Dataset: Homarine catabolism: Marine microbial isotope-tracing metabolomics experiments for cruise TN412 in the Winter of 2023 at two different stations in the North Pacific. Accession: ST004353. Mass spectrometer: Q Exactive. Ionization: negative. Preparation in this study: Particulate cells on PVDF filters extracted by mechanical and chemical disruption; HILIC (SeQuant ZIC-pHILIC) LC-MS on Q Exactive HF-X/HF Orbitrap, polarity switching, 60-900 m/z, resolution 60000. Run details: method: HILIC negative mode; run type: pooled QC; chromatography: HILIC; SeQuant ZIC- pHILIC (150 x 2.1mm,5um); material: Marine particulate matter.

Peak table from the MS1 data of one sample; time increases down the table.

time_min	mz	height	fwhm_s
13.36	350.870	2.9e4	13
13.38	78.958	3.7e4	37
13.41	165.019	1.0e5	12
13.42	129.018	6.6e4	18
13.42	95.975	4.4e4	35
13.42	323.029	3.6e4	11
13.42	86.024	3.2e4	7
13.44	377.983	3.4e4	10
13.44	118.941	2.9e4	7
13.44	101.980	2.3e4	8
13.46	288.887	3.0e4	11
13.46	82.960	2.5e4	9
13.47	61.027	7.5e4	33
13.47	115.003	3.4e4	10
13.47	226.934	3.3e4	19
13.47	178.934	2.1e4	10
13.49	151.039	4.9e4	32
13.52	106.040	1.1e5	6
13.52	199.170	4.2e4	61
13.53	138.940	2.9e4	21
13.53	101.980	2.3e4	7
13.55	61.003	7.0e4	24
13.55	167.997	3.9e4	7
13.55	339.905	3.9e4	15
13.58	284.268	3.0e4	11
13.60	154.995	1.4e5	9
13.60	145.013	1.1e5	11
13.60	101.023	7.6e4	19
13.60	206.046	5.3e4	72
13.60	312.012	5.1e4	122
13.61	61.028	4.5e4	13
13.61	235.121	4.4e4	65
13.63	89.023	1.3e5	11
13.63	194.988	3.6e4	9
13.63	406.903	2.5e4	8
13.64	177.040	1.8e5	12
13.64	118.941	2.6e4	13
13.66	212.017	5.7e4	76
13.67	180.958	7.0e4	116
13.67	288.887	2.9e4	10
13.69	71.013	4.2e4	24
13.69	124.014	1.9e4	6
13.72	132.056	2.8e5	6
13.72	92.024	1.6e5	6
13.72	145.051	1.6e5	15
13.72	120.056	1.3e5	17
13.72	148.051	1.1e5	14
13.72	121.051	1.1e5	17
13.72	163.062	1.1e5	7
13.72	136.051	1.0e5	7
13.72	118.040	1.0e5	6
13.72	133.051	9.5e4	6
13.72	82.040	9.1e4	6
13.72	131.035	9.0e4	19
13.72	65.997	7.4e4	5
13.72	110.035	7.0e4	14
13.72	111.055	6.7e4	5
13.72	93.008	6.6e4	8
13.72	124.051	6.3e4	19
13.72	175.062	5.1e4	16
13.72	74.024	4.2e4	43
13.74	114.935	3.2e4	11
13.76	82.029	1.0e5	6
13.76	97.040	3.6e4	18
13.77	148.112	4.8e4	96
13.77	199.170	3.5e4	14
13.79	124.083	2.6e4	9
13.82	162.067	3.9e4	8
13.82	94.029	3.7e4	16
13.82	112.984	2.9e4	19
13.83	135.944	2.0e5	66
13.83	130.040	1.2e5	14
13.83	98.024	9.8e4	28
13.83	95.024	9.7e4	15
13.83	134.035	8.8e4	16
13.83	159.067	6.9e4	15
13.83	107.024	6.4e4	14
13.83	394.851	6.2e4	69
13.83	96.056	4.4e4	17
13.83	146.072	3.5e4	12
13.83	119.024	2.6e4	5
13.85	123.055	8.7e4	9
13.85	135.055	2.7e4	5
13.87	91.029	2.4e5	9
13.87	107.043	1.1e5	13
13.87	150.067	7.7e4	9
13.87	147.067	7.4e4	15
13.87	138.066	3.9e4	5
13.87	172.970	3.5e4	11
13.87	144.056	3.3e4	5
13.88	111.019	3.0e4	5
13.90	90.009	7.8e4	15
13.91	288.887	4.5e4	30
13.93	214.082	1.5e5	12
13.93	262.908	1.2e5	73
13.93	113.023	3.5e4	13
13.93	115.920	3.4e4	12
13.93	201.038	3.1e4	7
13.93	138.940	2.8e4	17
13.94	114.933	4.6e4	32
13.96	161.045	6.6e4	6
13.96	310.878	4.8e4	112
13.96	176.028	3.5e4	5
13.96	197.006	3.5e4	8
13.96	133.032	2.7e4	7
13.98	163.024	4.6e4	11
13.98	250.948	4.2e4	7
13.98	254.919	3.7e4	7
13.98	272.019	3.6e4	59
13.98	99.925	3.1e4	35
13.99	294.904	1.9e5	7
13.99	166.957	1.3e5	127
13.99	80.011	1.2e5	6
13.99	334.897	1.2e5	12
13.99	400.868	9.8e4	5
13.99	268.925	4.7e4	41
14.01	61.027	7.2e4	32
14.01	165.040	3.6e4	8
14.02	103.003	2.4e5	9
14.05	137.027	8.6e4	10
14.05	328.926	3.4e4	18
14.08	121.029	2.2e5	11
14.08	61.004	5.7e4	9
14.10	115.003	1.2e5	13
14.12	68.013	1.9e5	8
14.12	136.051	1.4e5	24
14.12	86.024	8.5e4	27
14.12	90.009	8.5e4	12
14.12	244.906	6.0e4	63
14.12	162.067	5.9e4	12
14.12	177.078	5.7e4	19
14.12	167.057	4.0e4	85
14.12	118.941	2.7e4	12
14.13	328.880	8.6e4	69
14.13	144.975	4.8e4	60
14.13	95.975	3.2e4	13
14.13	120.971	3.0e4	18
14.13	124.080	2.1e4	9
14.17	182.931	2.0e4	4
14.18	65.013	2.2e5	15
14.18	132.056	2.0e5	9
14.18	92.024	1.8e5	14
14.18	145.051	1.6e5	9
14.18	105.045	1.3e5	14
14.18	82.040	1.2e5	8
14.18	123.055	1.0e5	16
14.18	150.067	8.8e4	13
14.18	74.993	8.8e4	30
14.18	138.066	5.5e4	12
14.18	121.040	5.1e4	8
14.18	137.035	4.7e4	27
14.18	89.013	3.8e4	8
14.18	211.278	3.6e4	14
14.20	130.040	1.2e5	13
14.20	186.078	5.8e4	20
14.20	96.056	4.1e4	11
14.20	116.024	3.8e4	9
14.21	71.013	6.4e4	24
14.21	80.916	4.7e4	54
14.23	68.013	1.9e5	8
14.23	82.029	9.7e4	8
14.23	97.040	3.8e4	7
14.23	78.958	3.6e4	13
14.23	226.931	3.1e4	45
14.23	198.078	2.6e4	7
14.24	95.979	7.3e4	47
14.24	289.033	6.4e4	21
14.24	254.919	4.1e4	16
14.24	168.050	3.6e4	10
14.28	284.268	2.4e4	10
14.29	129.055	3.9e4	63
14.29	250.948	3.5e4	16
14.29	194.939	2.5e4	23
14.29	434.844	2.5e4	6
14.34	81.045	9.0e4	9
14.34	140.965	5.9e4	117
14.36	122.967	2.5e5	40
14.36	184.938	4.9e4	80
14.36	61.007	3.9e4	9
14.36	117.018	3.3e4	27
14.37	214.082	1.5e5	14
14.37	65.997	6.0e4	5
14.37	61.027	5.6e4	33
14.37	171.138	4.3e4	96
14.37	99.019	3.4e4	17
14.37	198.968	2.9e4	8
14.37	94.029	2.9e4	22
14.39	339.905	3.5e4	12
14.39	114.935	2.4e4	8
14.40	114.019	3.5e4	31
14.42	74.024	6.0e4	46
14.42	96.008	2.7e4	7
14.44	434.844	2.3e4	5
14.47	224.930	2.4e4	8
14.48	61.001	2.4e5	8
14.50	184.967	2.7e4	8
14.53	65.013	2.4e5	6
14.53	145.051	1.9e5	9
14.53	110.035	1.2e5	6
14.53	66.008	1.2e5	8
